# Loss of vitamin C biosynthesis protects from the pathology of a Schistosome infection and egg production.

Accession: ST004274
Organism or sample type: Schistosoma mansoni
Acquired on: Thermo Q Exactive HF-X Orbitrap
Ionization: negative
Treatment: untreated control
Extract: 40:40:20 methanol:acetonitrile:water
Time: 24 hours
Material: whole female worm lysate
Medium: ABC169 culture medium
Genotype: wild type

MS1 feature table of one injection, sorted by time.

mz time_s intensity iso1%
606.377 159 4.0e5 -
215.129 159 3.9e5 -
225.113 159 3.7e5 -
111.045 159 3.7e5 -
181.018 159 3.4e5 -
636.425 159 3.2e5 -
204.124 159 3.2e5 -
113.061 161 3.2e6 -
281.060 161 3.0e6 31
190.949 161 2.9e6 -
666.345 161 2.8e6 -
694.377 161 2.7e6 -
277.156 161 2.4e6 -
153.056 161 2.3e6 -
151.076 161 2.2e6 -
580.362 161 2.2e6 53
366.081 161 2.0e6 -
162.903 161 2.0e6 -
96.960 161 2.0e6 -
179.035 161 1.9e6 -
243.171 161 1.8e6 -
140.951 161 1.8e6 -
141.092 161 1.8e6 -
155.108 161 1.7e6 -
159.103 161 1.6e6 -
498.289 161 1.6e6 -
159.066 161 1.5e6 -
95.025 161 1.3e6 -
173.082 161 1.3e6 -
248.085 161 1.2e6 39
225.387 161 1.2e6 -
164.900 161 1.1e6 -
172.061 161 1.1e6 -
332.174 161 1.1e6 -
269.103 161 9.7e5 -
155.071 161 9.7e5 -
197.082 161 8.2e5 -
187.134 161 7.9e5 -
74.007 161 7.8e5 -
227.093 161 7.4e5 -
530.301 161 7.1e5 -
194.082 161 7.0e5 -
201.077 161 6.9e5 -
375.189 161 6.2e5 -
237.125 161 6.1e5 -
217.108 161 5.5e5 -
492.346 161 5.3e5 -
203.129 161 5.2e5 -
122.024 161 4.8e5 -
519.149 161 4.6e5 -
141.056 161 4.5e5 -
163.040 161 4.5e5 -
578.346 161 4.5e5 -
197.049 161 4.3e5 -
77.871 161 4.3e5 -
125.061 161 4.2e5 -
568.361 161 4.1e5 -
213.077 161 3.8e5 -
239.093 161 3.4e5 -
77.826 161 2.8e5 -
131.071 162 2.2e6 -
107.050 162 2.2e6 -
630.378 162 2.2e6 34
226.120 162 1.9e6 -
255.590 162 1.8e6 -
658.409 162 1.6e6 46
528.309 162 1.4e6 -
203.093 162 1.3e6 -
164.035 162 1.3e6 -
450.299 162 1.3e6 -
497.167 162 1.2e6 -
462.177 162 1.1e6 -
857.519 162 1.0e6 63
279.081 162 9.8e5 -
133.992 162 9.2e5 -
248.086 162 9.2e5 49
299.114 162 8.9e5 -
243.078 162 8.6e5 -
883.534 162 8.5e5 -
861.550 162 8.3e5 -
157.051 162 8.2e5 -
261.128 162 7.7e5 -
494.325 162 7.7e5 -
500.278 162 7.6e5 -
110.025 162 6.5e5 -
206.082 162 6.4e5 -
159.030 162 6.2e5 -
229.156 162 6.1e5 -
460.283 162 5.9e5 -
526.294 162 5.8e5 -
248.007 162 5.5e5 -
584.357 162 5.4e5 -
656.393 162 5.1e5 -
534.356 162 5.0e5 -
437.267 162 4.9e5 -
169.098 162 4.9e5 -
97.066 162 3.9e5 -
532.340 162 3.8e5 -
833.518 162 3.8e5 -
300.491 162 3.0e5 -
386.146 163 1.8e6 -
478.294 163 1.6e6 -
504.309 163 9.4e5 -
408.252 163 8.4e5 -
91.055 163 7.9e5 -
466.330 163 6.4e5 -
240.135 163 6.0e5 -
647.320 163 5.7e5 -
409.236 163 5.6e5 -
129.019 163 5.5e5 -
203.104 163 4.8e5 -
146.025 163 4.1e5 -
151.051 163 3.8e5 -
169.017 163 3.4e5 -
78.959 163 2.3e5 -
155.037 163 1.7e5 -
149.024 164 1.9e6 -
838.561 164 1.6e6 59
125.035 164 1.4e6 -
619.289 164 1.2e6 44
836.545 164 1.1e6 47
810.530 164 1.1e6 52
438.299 164 7.3e5 -
158.046 164 3.1e5 -
275.104 164 3.0e5 -
190.051 164 2.5e5 -
135.042 165 2.8e6 -
307.112 165 1.9e6 17
241.083 165 1.1e6 -
134.047 165 1.0e6 -
834.529 165 9.4e5 -
217.119 165 8.0e5 -
226.018 165 7.1e5 -
143.035 165 6.0e5 -
196.065 165 4.3e5 -
163.061 165 4.2e5 -
377.135 165 3.6e5 -
260.104 165 3.1e5 -
820.550 165 3.0e5 -
197.063 165 2.9e5 -
596.255 165 2.8e5 -
208.850 165 2.4e5 -
308.187 165 2.4e5 -
76.970 166 2.5e6 -
229.135 166 6.1e5 -
277.060 166 5.2e5 -
153.067 166 4.2e5 -
165.078 166 3.8e5 -
508.304 166 3.7e5 -
236.106 166 1.7e5 -
198.054 167 3.3e5 -
141.938 167 1.4e5 -
186.114 167 1.3e5 -
94.963 168 2.8e5 -
96.009 168 1.9e5 -
176.039 170 4.3e5 -
119.071 170 3.8e5 -
116.035 170 2.2e5 -
459.327 170 2.2e5 -
239.202 170 2.1e5 -
78.967 170 1.2e5 -
95.980 171 9.7e5 -
212.075 171 4.2e5 -
311.296 171 1.9e5 -
249.136 172 1.2e6 21
179.092 172 5.3e5 -
255.230 172 4.9e5 -
353.044 172 4.3e5 -
199.072 172 3.6e5 -
211.028 172 2.9e5 -
269.081 172 2.5e5 -
130.931 172 1.9e5 -
248.114 172 1.1e5 -
244.130 173 2.2e5 -
868.607 173 1.7e5 -
168.067 173 1.5e5 -
98.967 173 1.4e5 -
199.061 173 1.2e5 -
118.059 174 4.1e5 -
272.098 174 1.8e5 -
228.205 174 1.4e5 -
152.986 175 1.0e6 -
215.982 175 7.3e5 -
160.061 175 5.5e5 -
135.054 175 4.4e5 -
173.093 175 4.2e5 -
144.066 175 3.0e5 -
259.076 175 2.2e5 -
258.146 175 2.1e5 -
259.120 176 4.9e5 -
212.060 176 4.7e5 -
309.054 176 4.2e5 -
219.107 176 2.9e5 -
71.014 176 2.2e5 -
504.178 176 1.8e5 -
179.054 176 1.5e5 -
268.989 176 1.4e5 -
188.056 176 1.3e5 -
155.037 176 1.1e5 -
166.051 178 1.5e6 10
156.998 178 3.8e5 -
224.104 178 2.5e5 -
179.989 178 2.3e5 -
219.028 178 2.1e5 -
255.310 178 2.0e5 -
137.036 178 1.7e5 -
130.957 178 1.6e5 -
866.591 178 1.5e5 -
244.076 178 1.4e5 -
77.872 178 1.3e5 -
283.176 178 1.2e5 -
217.048 179 2.5e6 -
135.042 179 1.4e6 -
154.947 179 9.8e5 -
346.133 179 8.8e5 -
187.109 179 7.0e5 -
233.022 179 6.9e5 -
96.977 179 6.6e5 -
155.005 179 5.9e5 -
232.925 179 5.9e5 -
138.987 179 4.8e5 -
94.963 179 3.8e5 -
79.958 179 3.7e5 -
274.120 179 3.5e5 -
174.955 179 3.4e5 -
167.020 179 3.1e5 -
232.979 179 2.7e5 -
136.019 179 2.4e5 -
194.940 179 1.7e5 -
200.039 179 1.6e5 -
218.986 179 1.6e5 -
117.032 179 1.3e5 -
199.134 179 1.3e5 -
183.033 179 1.2e5 -
127.015 180 2.7e5 -
465.304 180 2.1e5 -
139.040 180 1.9e5 -
122.037 180 1.3e5 -
158.989 180 1.1e5 -
111.937 180 1.1e5 -
293.080 182 1.8e6 21
139.938 182 5.5e5 -
231.135 182 4.6e5 -
136.078 182 2.4e5 -
297.244 182 2.0e5 -
136.943 182 1.7e5 -
241.145 182 1.7e5 -
231.033 183 1.5e6 -
252.124 183 1.1e6 15
175.038 183 6.5e5 -
189.040 183 6.4e5 -
313.165 183 2.2e5 -
279.064 183 2.0e5 -
347.137 183 1.6e5 -
135.016 184 2.6e6 -
135.048 184 2.0e6 -
352.927 184 8.8e5 -
135.050 184 4.2e5 -
135.032 184 3.4e5 -
144.992 184 2.4e5 -
130.931 184 1.6e5 -
157.006 184 1.6e5 -
101.062 185 4.5e5 -
342.146 185 3.3e5 -
114.020 185 3.2e5 -
289.070 185 2.9e5 -
255.157 185 2.2e5 -
357.051 185 2.1e5 -
79.958 187 3.4e5 -
242.070 187 2.7e5 -
103.957 187 2.5e5 -
141.056 187 2.1e5 -
379.252 187 2.1e5 -
179.071 187 1.7e5 -
201.025 187 1.3e5 -
391.005 188 1.7e6 -
353.039 188 1.6e6 -
352.924 188 1.3e6 20
564.136 188 9.7e5 -
147.066 188 7.3e5 -
173.045 188 6.2e5 -
353.034 188 4.7e5 -
225.088 188 4.1e5 -
109.942 188 3.8e5 -
173.957 188 3.4e5 -
457.034 188 2.9e5 -
196.011 188 2.5e5 -
242.013 188 2.5e5 -
244.965 188 2.0e5 -
227.023 188 1.9e5 -
95.025 188 1.8e5 -
868.607 188 1.6e5 -
259.076 188 1.5e5 -
185.028 188 1.4e5 -
155.037 188 1.3e5 -
376.034 189 1.2e6 -
353.036 189 1.2e6 -
234.064 189 5.5e5 -
356.057 189 4.1e5 -
238.095 189 2.1e5 -
121.033 189 1.7e5 -
142.026 189 1.6e5 -
160.868 189 1.3e5 -
72.993 190 3.6e5 -
411.008 190 2.9e5 -
282.252 190 2.2e5 -
127.897 190 2.0e5 -
247.574 190 1.5e5 -
156.996 191 4.0e5 -
133.051 191 2.6e5 -
492.110 191 2.5e5 -
167.071 191 2.5e5 -
195.046 191 2.3e5 -
213.038 191 2.3e5 -
236.096 191 2.3e5 -
121.026 191 1.6e5 -
206.163 191 1.5e5 -
77.815 191 1.4e5 -
88.514 191 1.2e5 -
179.035 191 1.2e5 -
124.991 192 2.0e6 -
87.009 192 1.7e6 -
352.065 192 9.1e5 33
729.087 192 8.0e5 47
96.970 192 5.6e5 -
96.977 192 5.6e5 -
88.263 192 4.5e5 -
392.008 192 3.8e5 -
164.072 192 3.4e5 -
100.012 192 3.0e5 -
283.192 192 2.8e5 -
377.027 192 2.8e5 -
565.140 192 2.7e5 -
88.264 192 2.5e5 -
154.087 192 2.5e5 -
511.083 192 2.2e5 -
465.304 192 2.0e5 -
134.973 192 1.8e5 -
248.086 192 1.7e5 -
624.324 192 1.7e5 -
229.083 192 1.7e5 -
185.045 192 1.5e5 -
217.003 192 1.5e5 -
134.037 192 1.3e5 -
242.075 192 1.3e5 -
470.128 193 2.5e6 28
135.017 193 9.2e5 -
225.388 193 4.4e5 -
435.052 193 3.3e5 -
352.041 193 3.1e5 -
626.339 193 2.8e5 -
271.105 193 2.6e5 -
599.345 193 2.6e5 -
214.145 193 2.6e5 -
745.061 193 2.4e5 -
227.067 193 1.8e5 -
156.067 193 1.5e5 -
311.296 193 1.4e5 -
352.928 195 1.2e6 19
141.092 195 2.0e5 -
156.005 195 1.8e5 -
168.999 196 4.0e5 -
126.936 196 3.4e5 -
353.028 196 3.3e5 -
202.109 196 3.0e5 -
254.080 196 2.5e5 -
144.075 196 2.4e5 -
354.039 196 2.4e5 -
242.176 196 2.3e5 -
117.929 196 2.3e5 -
824.184 196 2.1e5 -
124.993 196 1.8e5 -
99.926 196 1.5e5 -
110.998 196 1.4e5 -
309.280 196 1.3e5 -
78.959 196 1.3e5 -
77.871 196 1.3e5 -
116.928 197 2.0e6 -
247.072 197 6.1e5 -
83.025 197 3.0e5 -
240.161 197 2.2e5 -
613.336 197 2.1e5 -
229.039 197 1.7e5 -
234.981 197 1.7e5 -
203.033 197 1.6e5 -
149.831 197 1.5e5 -
189.113 197 1.5e5 -
77.005 197 1.4e5 -
131.944 197 1.4e5 -
597.304 198 1.2e6 29
130.944 198 1.2e6 -
210.088 198 9.6e5 -
623.320 198 4.6e5 -
132.923 198 3.7e5 -
599.044 198 2.5e5 -
134.895 198 2.0e5 -
254.961 198 1.9e5 -
409.236 198 1.7e5 -
160.070 198 1.7e5 -
98.967 198 1.7e5 -
